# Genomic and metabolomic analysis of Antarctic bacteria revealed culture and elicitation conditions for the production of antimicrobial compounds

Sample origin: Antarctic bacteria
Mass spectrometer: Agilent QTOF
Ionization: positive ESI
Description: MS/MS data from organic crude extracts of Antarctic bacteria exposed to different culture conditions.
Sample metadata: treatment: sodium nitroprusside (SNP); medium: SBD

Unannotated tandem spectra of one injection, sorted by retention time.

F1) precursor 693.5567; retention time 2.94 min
123.0780:9 246.1756:13 273.9942:18 309.1756:12 334.2409:24 461.3850:6 479.3475:8 487.4011:15 518.3544:11 609.3315:24 625.9907:6 627.3766:11 657.4526:10 661.4573:13 678.4249:9 679.6672:14 693.5632:999

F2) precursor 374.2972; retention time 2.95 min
81.0381:10 374.3018:999

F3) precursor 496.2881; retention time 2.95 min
245.1124:5 496.2946:999

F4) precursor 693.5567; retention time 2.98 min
136.9671:22 375.3177:13 391.1976:20 400.1872:29 439.1414:9 509.3499:15 519.3801:48 535.3090:31 535.3398:8 584.4686:8 632.0541:25 634.1154:6 675.4304:32 690.5934:17 691.4375:10 693.5668:999

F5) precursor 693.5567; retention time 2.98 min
99.0489:43 115.0835:43 119.0513:18 134.0730:14 169.0843:22 238.2209:17 245.1809:23 281.1327:16 291.2314:50 309.1632:21 334.1308:18 353.1905:18 422.3233:14 467.2141:13 506.3501:14 552.4929:21 589.3784:21 590.3686:15 609.3287:15 619.4684:17 619.5049:15 693.5600:999

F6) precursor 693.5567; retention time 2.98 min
56.0497:73 85.0968:108 109.0299:60 123.0364:93 160.0370:87 229.1503:84 235.1243:48 251.0877:81 275.0510:108 306.0960:91 347.1688:47 347.2488:67 358.3127:49 365.2083:74 407.2249:59 523.3820:52 537.4392:78 595.2282:57 661.3507:55 661.4625:49 663.4623:58 693.5613:999

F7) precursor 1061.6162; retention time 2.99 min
587.5597:49 697.3991:93 730.4019:117 1056.0713:35 1061.6208:999

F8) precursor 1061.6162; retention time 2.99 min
154.0786:245 445.3164:53 704.3549:44 756.4352:64 790.3829:36 956.4948:16 973.5198:91 977.4703:106 1019.0884:56 1046.6534:36 1061.6232:999

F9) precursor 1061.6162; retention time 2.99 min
190.0560:344 209.1566:246 271.2606:308 398.2323:202 464.2597:185 598.4002:144 604.4007:166 615.3781:495 674.4359:317 699.4276:221 700.4680:83 726.4782:299 747.3829:181 764.4739:275 791.2091:279 838.2994:364 892.5600:124 906.9457:115 979.6528:154 979.6899:163 1018.7948:83 1061.6127:999

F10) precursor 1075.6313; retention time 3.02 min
579.5458:28 649.3641:31 682.3123:56 727.4080:41 757.8699:39 827.3898:8 844.3845:17 883.5533:54 894.3254:27 929.2172:14 1028.7073:31 1029.2157:61 1030.8486:27 1033.6036:31 1070.1921:6 1075.6401:999

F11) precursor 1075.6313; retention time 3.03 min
435.2332:59 441.1457:53 456.8305:32 462.3126:35 471.2130:34 534.2516:37 620.3642:27 671.3556:35 749.3370:42 768.3774:49 780.5016:36 795.4785:28 854.3824:37 869.4865:30 942.3344:26 944.6707:48 962.8822:33 968.6342:67 1009.0849:37 1029.5721:29 1071.9181:101 1075.6393:999

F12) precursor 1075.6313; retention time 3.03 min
123.0361:156 147.0577:97 342.1644:94 362.2038:137 388.2005:111 413.2995:101 419.2444:135 433.1710:85 442.3247:97 460.1654:95 527.3290:81 536.3652:113 585.4045:103 661.4546:97 669.1653:80 741.3506:84 765.4952:78 821.5140:121 874.4441:85 902.5027:85 1016.6669:88 1075.6398:999

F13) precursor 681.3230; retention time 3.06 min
425.2485:9 515.2733:34 571.2809:10 589.2855:20 590.2855:11 663.3008:21 663.3261:16 664.3284:5 665.3151:5 666.3140:6 681.3329:999

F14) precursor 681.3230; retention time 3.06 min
202.1308:12 403.2859:13 423.3041:10 445.2802:12 465.2822:8 497.3627:35 515.2844:16 517.4148:29 537.3742:12 570.9831:9 586.4769:19 589.2925:19 589.3190:14 609.3713:18 609.4223:10 623.4398:11 646.3832:21 663.3129:64 664.3179:44 665.3128:15 666.3044:17 681.3277:999

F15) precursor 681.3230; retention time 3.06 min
85.0990:150 117.0730:77 265.1790:64 299.1260:83 333.1917:69 347.2590:97 381.3070:73 415.0712:83 480.2874:65 515.2773:247 516.2831:127 517.2974:73 589.2893:125 589.3129:140 590.3045:83 591.2962:132 609.4398:76 663.3212:287 664.3317:209 665.3222:210 666.3207:149 681.3279:999

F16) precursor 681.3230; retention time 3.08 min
59.0614:82 105.0671:52 253.1074:103 355.2819:46 391.2009:77 399.0265:60 476.4286:15 503.4501:27 507.3129:29 535.3880:42 551.4684:23 559.4792:25 617.3986:70 653.9821:126 662.4992:45 664.3101:22 677.3330:26 681.3316:999

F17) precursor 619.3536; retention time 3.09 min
279.1595:87 309.2792:26 313.2825:373 314.9510:197 318.0487:141 336.2144:72 348.3172:320 391.2166:302 447.3441:124 447.3704:192 473.3971:90 484.2961:117 501.4137:50 532.0410:23 559.4485:295 591.3859:145 601.6119:48 603.4531:57 616.0914:93 619.3592:999

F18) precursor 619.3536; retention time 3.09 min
59.0583:833 87.9737:275 111.0426:276 136.0469:184 137.0651:234 163.1106:785 191.1738:395 208.1331:142 209.1102:332 223.0523:145 238.1675:171 249.1360:808 275.1596:149 391.2029:999 392.2080:695 484.9849:218 490.3211:215 503.3398:227 531.4113:294 532.3521:145 543.4670:240 601.3491:327

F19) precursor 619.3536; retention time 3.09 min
70.0670:600 111.1202:302 123.0389:422 177.0946:259 191.0639:305 207.1343:261 259.0833:365 309.2091:293 322.2006:358 334.1381:353 337.2428:429 345.2589:466 352.2136:239 391.2178:540 392.2037:396 393.2122:344 474.3944:267 517.4039:293 527.3974:310 534.4304:284 563.4464:390 619.3570:999

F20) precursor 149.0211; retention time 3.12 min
66.0394:226 121.0291:210 122.0274:278 149.0195:999

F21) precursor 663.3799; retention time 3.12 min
323.1655:11 510.9668:6 527.3723:12 551.3282:8 607.4045:14 649.3916:8 659.9461:9 660.6841:8 663.3826:999

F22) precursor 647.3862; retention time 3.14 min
647.3928:999

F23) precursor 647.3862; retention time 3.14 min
55.0523:9 647.3945:999

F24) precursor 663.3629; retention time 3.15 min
105.0663:25 139.1474:22 172.9439:11 203.1299:13 219.1367:15 305.9727:25 309.2755:20 311.3127:10 323.9461:9 334.2721:18 418.3733:11 433.3515:9 437.3341:23 495.2610:19 520.3589:34 562.4457:34 603.4908:12 607.3809:15 608.4066:13 627.4189:19 627.4836:35 663.3693:999

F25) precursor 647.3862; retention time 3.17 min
157.1281:16 391.2114:16 647.3943:999

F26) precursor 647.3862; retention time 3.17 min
61.0244:32 138.0256:37 208.8617:15 320.2404:7 406.9461:13 477.3065:25 489.3056:18 527.3212:19 621.0994:6 631.4015:10 647.3935:999

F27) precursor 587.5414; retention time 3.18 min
433.3544:15 587.5460:999

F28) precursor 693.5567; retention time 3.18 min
281.2061:8 287.0958:7 435.2327:11 436.2372:12 437.2381:12 438.2427:10 693.5638:999

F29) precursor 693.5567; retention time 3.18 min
59.0611:9 112.0733:6 179.0990:10 198.0443:14 340.1707:6 357.0571:6 381.2233:6 397.2634:6 435.2269:37 436.2376:61 437.2415:40 439.2373:8 519.3726:8 526.3218:7 577.4859:7 661.3859:8 693.5633:999

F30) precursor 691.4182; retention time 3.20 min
111.0467:19 269.1909:7 435.2321:114 436.2319:18 484.0068:8 591.3003:22 675.5140:7 687.3094:6 688.4583:7 691.4159:999

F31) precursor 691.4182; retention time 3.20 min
411.1832:33 435.2317:594 436.2370:119 437.2436:37 453.2367:47 453.2608:23 691.4150:999

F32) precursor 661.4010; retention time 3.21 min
179.0621:161 223.1442:25 237.1058:25 263.1189:38 292.1904:39 294.1876:40 295.1886:33 306.1679:35 433.3645:32 495.2531:49 533.3727:17 541.4449:56 559.5442:24 576.4948:8 606.3786:85 607.3849:128 608.3763:53 627.5238:25 634.0793:5 635.4467:75 661.4050:999

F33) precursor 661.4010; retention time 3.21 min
83.0454:133 95.0445:81 123.0397:176 133.0656:89 195.0986:73 259.1670:194 275.1979:93 303.0832:120 311.2900:131 321.1568:121 333.1706:92 349.2732:122 377.2165:162 388.3745:195 391.1659:77 417.3705:119 439.2014:102 495.2474:282 515.4772:131 575.4470:109 615.5482:73 661.4023:999

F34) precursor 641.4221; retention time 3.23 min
73.0932:546 101.0820:199 217.1073:999 369.2343:973 408.8641:795 415.2532:449 505.3546:290 605.4510:219 607.5068:822 617.8947:753 624.5197:674 637.9079:95

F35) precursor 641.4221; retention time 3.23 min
71.0829:121 77.0363:58 129.0487:45 165.1595:39 187.0976:44 221.1127:85 267.1866:80 283.1045:99 311.2885:50 357.0437:57 358.0443:117 369.2197:30 409.3097:73 585.4635:63 607.4808:45 608.4838:11 641.4276:999

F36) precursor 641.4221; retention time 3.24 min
55.9219:247 73.0261:690 81.0708:495 95.0899:362 141.0981:929 193.1285:702 207.0264:217 221.1112:874 235.1281:826 313.2701:710 413.2686:198 528.2883:534 551.4431:96 579.4713:408 584.3926:233 585.4756:999 599.4846:220 625.5560:380 639.5508:97

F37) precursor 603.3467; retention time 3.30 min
277.1815:16 429.3297:5 439.1681:8 543.4392:8 569.4066:9 585.5163:16 603.3531:999

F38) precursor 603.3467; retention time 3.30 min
140.0774:9 182.8191:9 253.1308:9 255.2241:26 262.1761:10 313.2657:18 351.2166:14 403.3480:8 406.3536:5 448.4038:5 491.4119:16 504.4486:10 515.4550:13 545.4545:17 545.4886:9 559.5427:10 603.3553:999

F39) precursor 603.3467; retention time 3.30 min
67.0522:31 71.0861:55 83.0872:129 123.0441:135 207.0370:28 211.0917:41 238.1488:23 239.1166:59 241.1597:90 293.1852:22 327.2222:79 327.2466:27 338.1612:90 338.1808:30 387.3304:102 430.3512:67 475.4007:29 546.4539:27 547.4561:28 594.8044:25 595.6625:48 603.3547:999

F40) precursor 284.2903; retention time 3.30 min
85.0984:124 177.1581:49 218.0855:82 284.2929:999

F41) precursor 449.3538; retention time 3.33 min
221.1785:116 240.1460:93 244.9483:87 293.1392:62 449.3559:999

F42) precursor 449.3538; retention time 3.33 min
57.0334:66 69.0678:90 97.1000:65 99.0793:75 137.1319:136 337.2368:171 347.2856:199 449.3571:999

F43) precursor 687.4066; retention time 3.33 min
396.2546:14 457.4144:9 585.5227:6 627.5229:8 687.4147:999

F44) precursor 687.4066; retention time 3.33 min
73.0273:14 123.1202:23 135.1212:24 209.1268:14 222.1122:16 263.1646:7 395.2448:18 406.1463:12 406.4515:15 417.3781:9 423.2733:20 501.4222:8 529.4523:12 531.4756:11 549.4810:7 576.5131:9 599.5196:8 605.4607:9 627.5327:8 669.5146:10 670.9458:11 687.4161:999

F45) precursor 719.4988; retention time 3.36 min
435.2329:132 436.2389:20 437.2314:8 453.2387:6 707.1862:5 719.5060:999

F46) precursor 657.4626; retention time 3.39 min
530.4081:6 557.4826:6 647.4809:6 657.4708:999

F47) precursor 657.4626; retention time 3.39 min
57.0680:76 85.0987:21 99.1175:19 121.0577:16 153.1324:17 251.1302:26 261.1122:25 292.2175:16 317.1696:412 317.8558:18 318.1773:52 341.2998:34 341.3250:22 343.3094:20 373.2021:32 445.3606:21 460.4189:15 475.3737:16 575.3757:26 601.4008:122 602.4038:50 657.4691:999

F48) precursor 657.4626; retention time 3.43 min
97.0252:45 259.1490:35 265.7539:6 282.2467:21 359.2949:15 375.2520:11 481.1285:18 599.4932:15 600.7216:6 605.3834:19 629.5338:15 657.4720:999

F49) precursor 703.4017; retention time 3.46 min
258.0650:576 263.2005:261 283.2587:134 300.2488:355 331.0872:52 349.2598:147 407.3870:999 520.5842:122 543.4514:227 559.5040:342 605.5288:121 628.2000:165 635.4938:379 647.4728:439 663.4688:274 664.4586:387 699.6733:184 700.2360:389

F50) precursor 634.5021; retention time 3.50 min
87.0921:11 322.2423:6 335.9797:8 415.3217:5 448.9969:5 490.8169:7 573.0886:8 634.5106:999

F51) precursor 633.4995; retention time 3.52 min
283.2563:10 293.2045:48 313.2678:9 321.2353:14 323.1924:11 341.2982:5 349.2331:11 633.5045:999

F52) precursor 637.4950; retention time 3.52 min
225.0491:7 283.2528:14 457.3625:27 474.4756:13 494.7986:8 637.4971:999

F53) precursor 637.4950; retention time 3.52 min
156.0939:18 175.1124:48 223.0564:6 257.2481:20 267.2654:5 269.2474:27 281.0447:20 282.0484:8 283.2580:24 284.2714:49 302.3124:11 310.3138:23 311.2977:8 451.4435:13 492.4396:14 566.4922:20 575.5221:21 633.5301:8 635.8298:9 637.5001:999

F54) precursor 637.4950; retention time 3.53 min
57.0710:82 95.0832:87 96.0845:56 107.0849:133 111.1159:18 134.1046:53 135.1161:70 219.1847:24 283.2632:382 284.2606:77 293.2136:27 311.2873:139 312.2946:69 329.2735:42 373.2714:132 527.3925:41 586.5550:17 606.5053:17 607.2123:12 629.1340:42 637.4978:999

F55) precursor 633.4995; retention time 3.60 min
223.0578:14 263.1786:7 305.1644:5 321.2395:13 341.2992:7 415.0292:10 432.3803:5 633.5055:999

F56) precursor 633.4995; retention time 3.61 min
259.1655:13 293.2038:9 297.0829:8 373.3402:7 377.3162:7 378.2642:5 415.3250:5 430.9081:8 475.4487:13 485.4227:7 523.3037:12 574.5135:10 575.5435:9 599.5361:7 633.5046:999

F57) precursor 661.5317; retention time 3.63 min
661.5408:999 662.0096:5

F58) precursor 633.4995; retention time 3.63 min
135.1159:13 250.1718:20 341.2939:20 362.9154:6 413.2662:18 498.8994:15 510.4048:15 523.2888:16 615.4690:10 629.3788:10 633.5016:999

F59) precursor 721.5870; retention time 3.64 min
154.1900:5 350.2682:6 450.3418:8 721.5945:999

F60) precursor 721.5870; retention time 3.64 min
183.0572:7 194.0872:7 195.0943:8 243.9328:9 255.1080:5 349.2467:7 397.2669:14 397.2936:10 398.2827:5 399.2609:9 401.2197:8 619.5283:8 673.5240:6 718.9016:5 721.5945:999
